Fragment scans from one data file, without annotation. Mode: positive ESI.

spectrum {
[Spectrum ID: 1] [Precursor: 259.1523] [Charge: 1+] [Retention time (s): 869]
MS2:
217.1069: 170, 238.0953: 285, 259.1556: 999
}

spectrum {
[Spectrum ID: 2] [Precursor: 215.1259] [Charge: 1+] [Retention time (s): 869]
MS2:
177.1273: 104, 212.9983: 72, 215.1230: 213, 215.1253: 999, 215.1277: 351
}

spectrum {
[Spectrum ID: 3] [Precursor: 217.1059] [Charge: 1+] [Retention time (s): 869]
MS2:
216.1301: 106, 217.0278: 40, 217.0418: 18, 217.1046: 658, 217.1069: 999
217.1093: 334, 217.1116: 137
}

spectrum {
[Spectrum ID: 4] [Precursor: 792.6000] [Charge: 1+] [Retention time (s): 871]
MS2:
128.1458: 213, 129.1460: 129, 130.1590: 429, 130.1608: 999, 131.0240: 21
131.1652: 127, 156.9515: 144, 403.4380: 72, 461.3168: 85, 790.5939: 93
790.6517: 133, 792.6036: 89, 792.6080: 180
}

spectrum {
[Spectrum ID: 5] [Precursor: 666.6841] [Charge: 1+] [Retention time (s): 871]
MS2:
128.1458: 39, 129.1029: 20, 129.1047: 40, 130.1590: 207, 130.1608: 999
130.1626: 360, 131.1597: 30, 131.1652: 91, 131.1688: 27, 132.1425: 22
147.1187: 26
}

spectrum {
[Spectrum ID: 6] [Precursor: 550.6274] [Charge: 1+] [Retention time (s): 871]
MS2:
549.6158: 12, 550.6314: 999
}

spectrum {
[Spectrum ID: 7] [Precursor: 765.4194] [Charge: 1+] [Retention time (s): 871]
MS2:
124.0820: 153, 142.0643: 97, 206.1129: 121, 677.4076: 15, 700.0713: 30
763.4164: 86, 763.6086: 61, 765.4088: 295, 765.4131: 689, 765.4175: 294
765.4219: 999, 765.4263: 186, 765.4306: 277
}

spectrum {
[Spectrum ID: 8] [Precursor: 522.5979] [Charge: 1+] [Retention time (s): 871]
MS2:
522.6005: 999, 522.6619: 33
}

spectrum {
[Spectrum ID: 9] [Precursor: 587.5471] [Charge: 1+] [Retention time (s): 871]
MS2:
130.1608: 419, 131.1615: 28, 219.1257: 57, 488.4012: 25, 585.5386: 54
587.5479: 999
}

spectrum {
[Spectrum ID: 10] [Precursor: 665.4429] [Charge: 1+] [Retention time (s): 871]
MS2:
101.0581: 242, 101.0613: 455, 101.0629: 433, 102.0614: 312, 142.0643: 191
173.1206: 349, 245.1820: 242, 361.3023: 206, 563.3788: 224, 643.4637: 184
663.3370: 187, 663.4916: 195, 665.4429: 999, 665.4469: 198
}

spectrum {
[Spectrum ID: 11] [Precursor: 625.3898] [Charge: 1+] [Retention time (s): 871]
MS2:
105.0735: 72, 133.0851: 94, 177.1126: 98, 372.0107: 96, 586.3113: 74
613.4335: 72, 621.4123: 80, 621.4281: 98, 623.3125: 80, 623.4033: 94
623.4230: 78, 625.3895: 708, 625.3934: 999, 625.3974: 475
}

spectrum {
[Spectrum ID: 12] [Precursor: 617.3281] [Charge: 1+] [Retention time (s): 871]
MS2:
107.9718: 158, 118.9727: 73, 169.0857: 41, 199.0952: 109, 423.0906: 47
423.3019: 37, 423.3246: 20, 482.1699: 85, 547.2548: 64, 548.0684: 19
551.2249: 93, 615.3175: 53, 617.3301: 999, 617.3340: 310
}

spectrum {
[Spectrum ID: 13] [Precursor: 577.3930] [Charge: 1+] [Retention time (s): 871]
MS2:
120.0542: 68, 214.9956: 44, 277.2218: 46, 359.1998: 62, 440.2778: 52
443.3137: 47, 491.3321: 78, 509.2090: 50, 559.3875: 70, 575.3885: 63
577.3879: 177, 577.3917: 396, 577.3955: 999, 577.3993: 188
}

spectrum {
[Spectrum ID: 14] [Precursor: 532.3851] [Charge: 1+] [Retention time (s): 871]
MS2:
121.0658: 86, 163.1145: 91, 221.1397: 82, 263.0317: 70, 337.2801: 108
395.3031: 117, 397.1999: 66, 414.2216: 89, 448.2249: 79, 515.3609: 443
516.3587: 73, 516.3730: 84, 532.3779: 234, 532.3889: 999
}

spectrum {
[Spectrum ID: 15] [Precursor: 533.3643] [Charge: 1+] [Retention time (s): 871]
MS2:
100.1119: 85, 100.1246: 22, 444.1925: 58, 475.2722: 34, 487.1552: 34
533.3592: 152, 533.3629: 130, 533.3665: 322, 533.3702: 999
}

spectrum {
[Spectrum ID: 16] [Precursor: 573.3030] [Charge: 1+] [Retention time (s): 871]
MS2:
111.0426: 180, 113.0550: 176, 185.1170: 129, 186.0944: 115, 421.2366: 84
447.1081: 121, 505.0880: 133, 573.3056: 999
}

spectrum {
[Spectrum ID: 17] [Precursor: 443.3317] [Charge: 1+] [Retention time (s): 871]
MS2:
399.2497: 110, 399.2528: 738, 399.2560: 125, 443.3303: 261, 443.3336: 999
443.3369: 666
}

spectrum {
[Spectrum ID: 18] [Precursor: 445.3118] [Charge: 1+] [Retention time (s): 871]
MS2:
98.9846: 143, 125.0043: 125, 143.0870: 131, 198.1331: 111, 217.1582: 121
343.2323: 88, 360.2158: 135, 377.2103: 64, 399.2497: 133, 399.2560: 203
399.2623: 115, 426.1581: 139, 445.3123: 603, 445.3156: 999
}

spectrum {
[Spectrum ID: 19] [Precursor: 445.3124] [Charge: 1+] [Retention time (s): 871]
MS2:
100.1135: 61, 143.0095: 59, 347.2608: 9, 378.2145: 66, 379.2509: 40
389.1751: 63, 403.0255: 53, 425.9525: 19, 445.3089: 394, 445.3123: 746
445.3156: 999, 445.3189: 374
}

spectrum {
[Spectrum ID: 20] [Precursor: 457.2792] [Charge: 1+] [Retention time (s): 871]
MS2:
325.0757: 121, 421.2463: 50, 457.2731: 273, 457.2765: 283, 457.2799: 999
457.2832: 265
}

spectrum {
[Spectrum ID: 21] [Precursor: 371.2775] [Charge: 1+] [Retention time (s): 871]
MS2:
133.0888: 842, 133.0906: 999, 133.0924: 152, 133.0943: 200, 133.1052: 151
136.0770: 115, 164.1090: 460, 164.1110: 193, 165.0821: 158, 193.1182: 113
329.2058: 113, 371.2766: 791, 371.2796: 777, 371.2827: 891
}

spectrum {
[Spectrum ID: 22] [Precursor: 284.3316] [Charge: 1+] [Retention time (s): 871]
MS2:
111.1192: 62, 284.3313: 261, 284.3340: 999
}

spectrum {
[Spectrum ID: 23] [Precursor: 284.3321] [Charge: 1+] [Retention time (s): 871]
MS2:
186.1893: 193, 186.2238: 999, 240.2337: 596, 253.2722: 640
}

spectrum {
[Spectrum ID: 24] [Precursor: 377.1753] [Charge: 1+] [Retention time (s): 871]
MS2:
208.8923: 48, 245.0064: 179, 265.0629: 107, 292.9871: 42, 309.9919: 163
310.6906: 105, 375.1537: 113, 377.1765: 205, 377.1796: 999
}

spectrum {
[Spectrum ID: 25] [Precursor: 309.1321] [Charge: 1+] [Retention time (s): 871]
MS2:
95.0622: 76, 175.0346: 79, 266.1600: 67, 309.1299: 459, 309.1327: 999
309.1355: 476
}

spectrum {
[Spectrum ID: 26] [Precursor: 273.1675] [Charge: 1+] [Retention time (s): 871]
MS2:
112.1026: 34, 122.0991: 57, 273.1690: 999
}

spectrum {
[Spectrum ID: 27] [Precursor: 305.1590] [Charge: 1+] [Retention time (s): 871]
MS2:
103.9862: 70, 233.0722: 36, 235.9107: 42, 287.1147: 31, 305.1558: 183
305.1585: 709, 305.1613: 999
}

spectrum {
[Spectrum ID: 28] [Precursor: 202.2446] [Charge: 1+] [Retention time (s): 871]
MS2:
116.1456: 476, 117.1492: 698, 202.2449: 999
}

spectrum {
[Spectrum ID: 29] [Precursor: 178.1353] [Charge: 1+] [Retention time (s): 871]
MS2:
95.0637: 60, 109.0764: 65, 118.0661: 152, 118.0678: 122, 119.0606: 73
133.0760: 79, 133.0797: 93, 135.0925: 63, 137.1020: 84, 138.0677: 87
149.0899: 113, 178.1340: 307, 178.1361: 999, 178.1383: 646
}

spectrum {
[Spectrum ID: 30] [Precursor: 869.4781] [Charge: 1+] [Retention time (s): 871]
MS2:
98.9185: 66, 133.0870: 117, 226.9584: 100, 534.3925: 115, 551.2063: 94
594.0778: 147, 832.4658: 68, 867.4736: 96, 869.4667: 153, 869.4714: 370
869.4761: 999, 869.4807: 452, 869.4854: 556, 869.4901: 507
}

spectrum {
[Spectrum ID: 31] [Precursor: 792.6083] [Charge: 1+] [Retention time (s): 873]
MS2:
128.1387: 45, 128.1440: 100, 129.1065: 22, 129.9896: 21, 130.1608: 999
131.1633: 114, 131.1670: 116, 132.1388: 30, 132.1661: 24, 158.9635: 22
560.5430: 22, 619.4403: 21, 792.6036: 76, 792.6125: 83
}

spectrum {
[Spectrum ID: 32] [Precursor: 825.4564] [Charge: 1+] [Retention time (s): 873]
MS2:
112.0490: 86, 199.1331: 56, 467.4464: 69, 625.2077: 99, 758.4818: 58
759.4832: 67, 776.2236: 16, 823.4489: 78, 823.5577: 64, 825.4500: 794
825.4590: 999
}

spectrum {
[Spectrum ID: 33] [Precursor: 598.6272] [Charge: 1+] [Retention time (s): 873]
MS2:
506.5772: 33, 538.5395: 63, 598.6314: 999, 598.6353: 549
}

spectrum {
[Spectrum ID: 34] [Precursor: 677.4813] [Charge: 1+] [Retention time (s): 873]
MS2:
101.0613: 227, 101.0740: 230, 147.0861: 283, 214.1368: 227, 227.2061: 188
607.3274: 322, 608.3676: 181, 634.4481: 216, 668.5364: 191, 675.4759: 330
677.4734: 464, 677.4775: 496, 677.4816: 273, 677.4857: 999
}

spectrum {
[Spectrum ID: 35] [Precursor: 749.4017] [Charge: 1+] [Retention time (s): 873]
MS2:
121.0658: 82, 311.9313: 44, 321.3144: 79, 355.1798: 41, 468.0992: 42
609.3502: 65, 679.3750: 53, 679.3956: 36, 683.1656: 50, 747.3381: 51
747.5066: 91, 749.3959: 160, 749.4045: 531, 749.4088: 999
}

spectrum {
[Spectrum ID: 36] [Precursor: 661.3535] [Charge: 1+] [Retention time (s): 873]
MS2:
123.0456: 117, 133.0888: 105, 594.1432: 43, 643.4637: 21, 659.1596: 78
659.3057: 64, 659.4152: 174, 661.3442: 248, 661.3483: 222, 661.3523: 209
661.3564: 999
}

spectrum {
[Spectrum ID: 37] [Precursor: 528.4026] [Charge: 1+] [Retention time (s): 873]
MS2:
128.1458: 52, 129.1029: 39, 130.1608: 999, 131.1652: 65, 409.3314: 31
459.2893: 21, 469.2966: 25
}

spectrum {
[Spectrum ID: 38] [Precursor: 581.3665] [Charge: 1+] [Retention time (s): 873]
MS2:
105.0703: 68, 105.0719: 43, 112.0524: 57, 126.0667: 66, 127.0373: 68
445.0622: 57, 463.2126: 21, 512.2017: 39, 579.3261: 46, 579.3946: 47
581.3628: 472, 581.3666: 515, 581.3704: 999, 581.3742: 344
}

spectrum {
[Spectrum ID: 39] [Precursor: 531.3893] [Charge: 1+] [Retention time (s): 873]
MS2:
113.0986: 90, 121.0658: 140, 133.0888: 154, 147.0919: 126, 322.2470: 181
359.2088: 154, 449.3028: 99, 459.2351: 90, 472.3449: 103, 515.3609: 270
515.3716: 209, 516.3515: 122, 529.3668: 126, 531.3903: 999
}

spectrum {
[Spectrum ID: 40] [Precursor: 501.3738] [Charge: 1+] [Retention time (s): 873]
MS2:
102.0949: 221, 102.1269: 560, 102.1285: 669, 102.1301: 864, 127.1513: 115
131.1633: 201, 210.0885: 123, 221.1421: 224, 359.2118: 278, 485.3502: 310
485.3571: 181, 501.3729: 321, 501.3764: 396, 501.3800: 999
}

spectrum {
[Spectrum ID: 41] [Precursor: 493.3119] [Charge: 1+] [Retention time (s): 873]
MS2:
128.0492: 147, 142.0643: 111, 142.0756: 174, 142.1171: 19, 187.0722: 178
215.0929: 139, 243.1276: 21, 288.2350: 65, 491.3531: 99, 493.3097: 151
493.3132: 283, 493.3167: 999
}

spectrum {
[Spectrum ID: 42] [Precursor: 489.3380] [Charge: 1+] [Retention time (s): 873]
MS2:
162.1291: 72, 405.1347: 40, 425.1669: 69, 489.3411: 999
}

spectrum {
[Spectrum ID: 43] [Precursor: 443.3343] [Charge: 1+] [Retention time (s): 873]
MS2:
121.0623: 77, 121.0675: 106, 198.1531: 72, 199.0796: 69, 299.1675: 151
300.1688: 81, 382.2049: 98, 391.2823: 79, 399.2497: 151, 399.2528: 74
399.2560: 283, 443.3336: 377, 443.3369: 999, 443.3403: 600
}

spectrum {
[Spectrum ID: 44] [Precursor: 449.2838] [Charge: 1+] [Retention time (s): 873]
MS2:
98.0873: 43, 112.0507: 31, 125.0591: 52, 145.1244: 102, 145.1263: 36
156.0777: 40, 349.1156: 20, 383.1415: 8, 449.2860: 293, 449.2894: 999
}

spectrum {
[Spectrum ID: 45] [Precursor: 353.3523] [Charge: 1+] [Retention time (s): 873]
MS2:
224.2407: 146, 227.2180: 210, 310.3509: 213, 337.3294: 221, 353.3536: 358
353.3566: 999
}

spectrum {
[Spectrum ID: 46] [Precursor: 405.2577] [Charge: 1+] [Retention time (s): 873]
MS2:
182.0232: 398, 405.2556: 999, 405.2620: 959
}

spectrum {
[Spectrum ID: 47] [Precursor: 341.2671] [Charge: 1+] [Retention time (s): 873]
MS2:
98.9846: 93, 151.1170: 51, 166.1600: 69, 263.2393: 66, 264.2454: 52
325.1498: 87, 341.2648: 374, 341.2677: 999, 341.2707: 844
}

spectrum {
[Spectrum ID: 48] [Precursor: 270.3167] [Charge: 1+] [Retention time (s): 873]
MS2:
186.2238: 19, 186.2259: 15, 270.3191: 999
}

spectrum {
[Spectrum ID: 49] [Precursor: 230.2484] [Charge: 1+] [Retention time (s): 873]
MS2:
212.2402: 113, 230.2485: 418, 230.2509: 999
}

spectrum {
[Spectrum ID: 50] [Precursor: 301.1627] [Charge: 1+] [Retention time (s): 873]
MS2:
98.9217: 108, 129.0544: 117, 167.0187: 48, 177.1105: 103, 241.1408: 68
259.1149: 15, 301.1634: 999, 301.1662: 480
}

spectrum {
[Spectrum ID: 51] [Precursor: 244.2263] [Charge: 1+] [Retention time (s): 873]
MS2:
95.0884: 627, 144.0850: 401, 172.1157: 656, 198.2288: 999, 214.1599: 452
226.2543: 620, 244.2254: 642
}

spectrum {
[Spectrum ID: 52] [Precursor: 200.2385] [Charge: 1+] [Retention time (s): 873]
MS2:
114.1295: 5, 116.1439: 54, 116.1456: 68, 200.2385: 620, 200.2407: 999
}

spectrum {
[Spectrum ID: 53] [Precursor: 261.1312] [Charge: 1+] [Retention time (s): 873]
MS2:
261.1309: 616, 261.1335: 999, 261.1360: 755, 261.1386: 309
}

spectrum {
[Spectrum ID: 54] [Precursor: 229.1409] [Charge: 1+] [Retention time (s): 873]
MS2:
229.0320: 37, 229.1396: 388, 229.1420: 489, 229.1444: 999, 229.1468: 221
}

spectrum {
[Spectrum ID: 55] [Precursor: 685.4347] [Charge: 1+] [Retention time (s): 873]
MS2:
200.2385: 134, 491.4442: 136, 670.6423: 64, 685.4350: 999, 685.4391: 165
685.4433: 408
}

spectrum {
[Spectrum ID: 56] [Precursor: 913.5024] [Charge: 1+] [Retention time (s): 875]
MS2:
106.0738: 202, 121.0640: 159, 171.1054: 219, 200.1379: 135, 515.7556: 213
816.5751: 181, 892.5152: 138, 911.4897: 149, 911.4992: 186, 911.5899: 146
913.4946: 999, 913.5042: 524, 913.5089: 337, 913.5137: 802
}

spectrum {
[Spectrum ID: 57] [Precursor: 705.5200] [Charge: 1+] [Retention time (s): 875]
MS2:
123.1175: 111, 169.0487: 122, 465.3135: 117, 559.5258: 108, 563.4688: 80
579.3793: 128, 620.4554: 111, 632.4595: 100, 637.5128: 102, 703.4957: 84
703.5376: 140, 703.5502: 104, 703.5627: 78, 705.5300: 999
}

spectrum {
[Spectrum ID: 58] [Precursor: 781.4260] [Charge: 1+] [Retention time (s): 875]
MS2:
779.4894: 999
}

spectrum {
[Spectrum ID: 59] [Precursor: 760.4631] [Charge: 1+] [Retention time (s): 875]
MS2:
105.0687: 519, 105.0703: 391, 105.0719: 999, 105.0735: 437, 105.0752: 422
131.0873: 200, 133.0906: 175, 145.0654: 218, 148.0940: 155, 757.4725: 204
760.4590: 809, 760.4634: 799, 760.4677: 726, 760.4720: 665
}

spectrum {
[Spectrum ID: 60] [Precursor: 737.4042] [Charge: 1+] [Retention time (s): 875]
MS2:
690.0891: 131, 735.3981: 128, 735.4195: 83, 737.3964: 370, 737.4008: 826
737.4093: 999, 737.4136: 149
}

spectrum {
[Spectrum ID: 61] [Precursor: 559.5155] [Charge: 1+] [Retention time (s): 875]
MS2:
559.5183: 999, 559.5221: 222, 559.5445: 6, 559.5482: 10, 559.5520: 9
}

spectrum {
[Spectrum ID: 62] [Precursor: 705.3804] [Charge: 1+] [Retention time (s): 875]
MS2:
328.8590: 118, 373.0966: 57, 379.9190: 95, 447.1182: 79, 488.2371: 33
499.1356: 83, 703.3825: 34, 705.3747: 529, 705.3831: 999
}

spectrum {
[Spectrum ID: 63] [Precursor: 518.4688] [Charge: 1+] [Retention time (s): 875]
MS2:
111.0926: 53, 198.1531: 63, 199.1577: 67, 211.1871: 77, 518.4723: 999
}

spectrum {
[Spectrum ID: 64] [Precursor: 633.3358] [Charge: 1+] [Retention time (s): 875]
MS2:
98.0341: 79, 113.0449: 30, 141.0547: 75, 170.0920: 83, 184.1100: 71
186.0879: 110, 186.0922: 72, 465.2249: 88, 601.3138: 79, 616.3685: 29
631.3313: 86, 633.3341: 346, 633.3381: 268, 633.3420: 999
}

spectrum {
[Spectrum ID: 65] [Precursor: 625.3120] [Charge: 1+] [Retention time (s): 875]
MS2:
149.0185: 14, 353.7042: 30, 468.2736: 13, 539.2915: 10, 623.2968: 16
623.3204: 19, 623.3362: 13, 625.3144: 347, 625.3184: 999
}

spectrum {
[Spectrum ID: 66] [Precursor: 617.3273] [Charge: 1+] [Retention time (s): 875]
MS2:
203.1042: 125, 217.1069: 159, 383.0673: 87, 444.8755: 69, 451.1805: 97
539.3026: 109, 548.3162: 129, 584.2316: 93, 615.3096: 111, 615.3763: 44
617.3301: 999
}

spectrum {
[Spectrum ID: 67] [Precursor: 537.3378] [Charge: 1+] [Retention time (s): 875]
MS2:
97.0679: 65, 111.0443: 49, 126.9768: 55, 137.0224: 52, 143.1078: 50
371.1639: 51, 387.1390: 48, 400.1627: 36, 426.2168: 63, 470.2008: 74
535.3867: 39, 537.3373: 179, 537.3409: 677, 537.3446: 999
}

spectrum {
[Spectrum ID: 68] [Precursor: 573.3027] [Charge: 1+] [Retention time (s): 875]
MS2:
127.0391: 135, 265.0320: 58, 355.1560: 122, 369.2241: 21, 370.0900: 64
573.2943: 212, 573.2980: 297, 573.3018: 682, 573.3056: 999, 573.3094: 235
}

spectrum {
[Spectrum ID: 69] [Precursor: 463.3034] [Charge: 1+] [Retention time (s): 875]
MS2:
97.0975: 148, 111.0393: 133, 127.0373: 131, 127.0427: 193, 128.0457: 45
142.0624: 109, 259.1302: 150, 463.3045: 620, 463.3079: 999
}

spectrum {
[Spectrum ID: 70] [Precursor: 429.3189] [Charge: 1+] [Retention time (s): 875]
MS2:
143.0833: 35, 299.1648: 114, 399.2591: 239, 429.3217: 999
}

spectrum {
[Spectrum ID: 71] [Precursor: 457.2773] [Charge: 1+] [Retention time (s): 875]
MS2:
385.2198: 71, 397.2219: 70, 457.2832: 999
}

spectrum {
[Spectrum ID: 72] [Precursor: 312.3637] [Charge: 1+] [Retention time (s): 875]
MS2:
312.3055: 10, 312.3585: 136, 312.3613: 637, 312.3641: 999, 312.3669: 452
312.3697: 382
}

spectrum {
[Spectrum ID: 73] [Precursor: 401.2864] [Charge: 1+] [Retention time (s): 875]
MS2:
300.1660: 25, 301.1689: 45, 335.1851: 37, 343.1884: 28, 345.1820: 35
401.2857: 337, 401.2889: 999, 401.2920: 305
}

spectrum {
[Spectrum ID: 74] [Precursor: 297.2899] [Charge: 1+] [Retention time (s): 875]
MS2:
121.0675: 428, 131.1652: 423, 186.2238: 999, 237.2597: 297, 254.2867: 567
280.2638: 122, 297.2900: 458, 297.2927: 720
}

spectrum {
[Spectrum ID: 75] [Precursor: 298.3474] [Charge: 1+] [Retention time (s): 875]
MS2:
97.1038: 53, 102.1173: 8, 210.2236: 66, 298.3509: 999
}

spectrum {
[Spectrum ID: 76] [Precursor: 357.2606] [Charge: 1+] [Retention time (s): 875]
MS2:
120.1044: 9, 288.1653: 73, 315.2025: 36, 317.1638: 70, 324.2557: 58
325.1384: 37, 331.1929: 57, 357.2587: 363, 357.2617: 886, 357.2646: 999
}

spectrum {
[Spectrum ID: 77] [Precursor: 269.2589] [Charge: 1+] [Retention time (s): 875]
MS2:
100.1119: 135, 100.1198: 129, 102.1253: 221, 102.1269: 114, 102.1285: 605
114.1278: 96, 149.0726: 106, 186.2216: 456, 186.2238: 679, 186.2259: 999
213.1990: 102, 226.2567: 91, 269.2575: 119, 269.2601: 72
}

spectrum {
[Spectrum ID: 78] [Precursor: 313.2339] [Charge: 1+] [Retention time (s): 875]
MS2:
95.0868: 115, 313.2333: 768, 313.2361: 999
}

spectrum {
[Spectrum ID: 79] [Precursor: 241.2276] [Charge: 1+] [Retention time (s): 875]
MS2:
111.1192: 999, 112.1143: 797, 125.1369: 547, 128.1476: 653, 198.2221: 250
241.2267: 567
}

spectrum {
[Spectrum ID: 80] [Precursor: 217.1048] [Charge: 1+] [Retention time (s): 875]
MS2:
217.0720: 84, 217.1046: 229, 217.1069: 999, 217.1093: 572, 217.1116: 162
217.1139: 181
}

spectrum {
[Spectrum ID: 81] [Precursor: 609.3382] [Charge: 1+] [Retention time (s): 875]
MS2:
358.2031: 5, 586.6596: 6, 607.4053: 8, 609.3386: 247, 609.3424: 999
609.3463: 492
}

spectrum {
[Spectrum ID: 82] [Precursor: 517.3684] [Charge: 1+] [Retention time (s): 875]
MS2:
116.1065: 370, 118.1210: 365, 177.1084: 54, 330.2130: 354, 442.2529: 258
517.3682: 478, 517.3718: 639, 517.3754: 999
}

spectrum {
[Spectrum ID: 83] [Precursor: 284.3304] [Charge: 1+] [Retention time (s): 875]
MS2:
117.1492: 315, 186.2216: 529, 284.3287: 616, 284.3313: 338, 284.3340: 999
}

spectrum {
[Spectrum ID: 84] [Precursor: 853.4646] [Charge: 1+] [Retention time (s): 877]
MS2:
164.9563: 115, 170.0920: 110, 196.9671: 62, 214.1183: 74, 574.3391: 65
620.3925: 69, 654.3243: 78, 701.3932: 69, 716.4094: 79, 719.0342: 59
729.4236: 52, 766.4278: 82, 851.4397: 108, 853.4698: 999
}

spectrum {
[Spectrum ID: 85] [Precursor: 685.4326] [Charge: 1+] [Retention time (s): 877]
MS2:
652.5994: 14, 685.4350: 999, 685.4391: 664
}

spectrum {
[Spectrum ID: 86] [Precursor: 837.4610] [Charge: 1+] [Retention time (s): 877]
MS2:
117.0911: 201, 225.1314: 131, 453.2674: 161, 566.3835: 174, 629.3397: 182
770.0544: 136, 832.5023: 163, 832.5159: 257, 833.5102: 129, 837.4521: 165
837.4567: 999, 837.4612: 252, 837.4658: 995, 837.4704: 518
}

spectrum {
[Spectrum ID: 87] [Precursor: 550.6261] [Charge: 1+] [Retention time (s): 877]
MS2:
548.6086: 18, 550.6314: 999
}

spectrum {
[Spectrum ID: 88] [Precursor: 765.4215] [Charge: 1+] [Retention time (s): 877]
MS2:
127.0355: 66, 158.9674: 40, 260.1207: 27, 326.0081: 45, 395.0674: 37
566.1428: 43, 640.1808: 52, 696.4509: 24, 763.4077: 29, 765.4131: 179
765.4175: 999, 765.4219: 442, 765.4263: 672, 765.4306: 282
}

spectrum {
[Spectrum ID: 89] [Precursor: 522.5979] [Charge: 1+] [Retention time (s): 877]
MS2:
522.5752: 116, 522.6005: 999
}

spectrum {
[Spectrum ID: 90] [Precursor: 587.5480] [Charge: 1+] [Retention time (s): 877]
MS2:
130.1572: 113, 130.1590: 76, 130.1608: 172, 130.1626: 99, 166.1600: 137
329.2431: 99, 490.3904: 72, 540.3049: 92, 547.3065: 111, 585.5425: 55
587.5441: 134, 587.5479: 505, 587.5518: 999, 587.5556: 240
}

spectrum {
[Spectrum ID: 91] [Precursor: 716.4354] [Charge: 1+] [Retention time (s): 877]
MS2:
105.0703: 999, 105.0719: 314, 133.0851: 248, 201.1384: 154, 693.4723: 140
699.3774: 137, 699.4108: 148, 700.4310: 205, 713.4222: 177, 714.4398: 223
714.4989: 137, 716.4348: 651, 716.4391: 143, 716.4433: 382
}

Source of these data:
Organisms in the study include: Penicillium atramentosum, Vibrio cholerae O1 biovar El Tor
Mass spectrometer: timsTOF fleX
Preparation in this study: LC-TIMS-MS/MS and MALDI-TIMS-qTOF imaging on a timsTOF fleX; samples at 1 mg/mL in methanol.
Method: timsTOF fleX
Project: TIMSCONVERT Raw Data LC-TIMS-MS/MS MALDI-TIMS-qTOF-DD MAALDI-TIMS-qTOF-IMS
Repository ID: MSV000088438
